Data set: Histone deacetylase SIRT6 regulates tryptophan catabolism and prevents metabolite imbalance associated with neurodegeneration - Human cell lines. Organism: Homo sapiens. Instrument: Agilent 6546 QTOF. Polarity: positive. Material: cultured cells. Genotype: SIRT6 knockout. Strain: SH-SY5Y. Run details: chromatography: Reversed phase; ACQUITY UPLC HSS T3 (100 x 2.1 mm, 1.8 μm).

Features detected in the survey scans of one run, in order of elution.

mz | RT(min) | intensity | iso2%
199.057 | 4.33 | 2.0e4 | -
301.125 | 4.33 | 1.7e4 | -
152.128 | 4.35 | 5.7e4 | -
201.073 | 4.35 | 3.3e4 | -
166.159 | 4.37 | 4.8e4 | -
291.069 | 4.37 | 2.1e4 | -
332.094 | 4.37 | 2.1e4 | -
285.051 | 4.37 | 2.0e4 | -
211.105 | 4.39 | 6.0e4 | -
344.181 | 4.39 | 2.1e4 | -
100.112 | 4.41 | 7.3e4 | -
259.632 | 4.43 | 2.7e4 | -
101.059 | 4.43 | 2.0e4 | -
110.008 | 4.43 | 1.7e4 | -
193.131 | 4.45 | 4.7e4 | -
231.170 | 4.47 | 1.2e5 | -
299.100 | 4.47 | 1.9e4 | -
639.708 | 4.50 | 2.2e4 | -
617.727 | 4.52 | 8.6e4 | -
628.717 | 4.52 | 5.3e4 | -
233.168 | 4.52 | 3.3e4 | -
607.921 | 4.52 | 2.2e4 | -
206.102 | 4.54 | 1.1e5 | -
187.094 | 4.54 | 4.1e4 | -
322.137 | 4.54 | 3.7e4 | -
254.136 | 4.54 | 3.0e4 | -
250.066 | 4.54 | 2.2e4 | -
300.155 | 4.54 | 1.9e4 | -
302.170 | 4.56 | 2.2e4 | -
301.976 | 4.58 | 2.1e4 | -
208.133 | 4.60 | 5.8e4 | -
304.150 | 4.60 | 2.0e4 | -
260.056 | 4.62 | 6.2e4 | -
238.074 | 4.62 | 4.6e4 | -
269.110 | 4.64 | 9.0e4 | -
291.092 | 4.64 | 2.5e4 | -
243.133 | 4.68 | 1.1e5 | -
283.126 | 4.68 | 7.8e4 | -
305.108 | 4.68 | 2.0e4 | -
318.165 | 4.72 | 8.7e4 | -
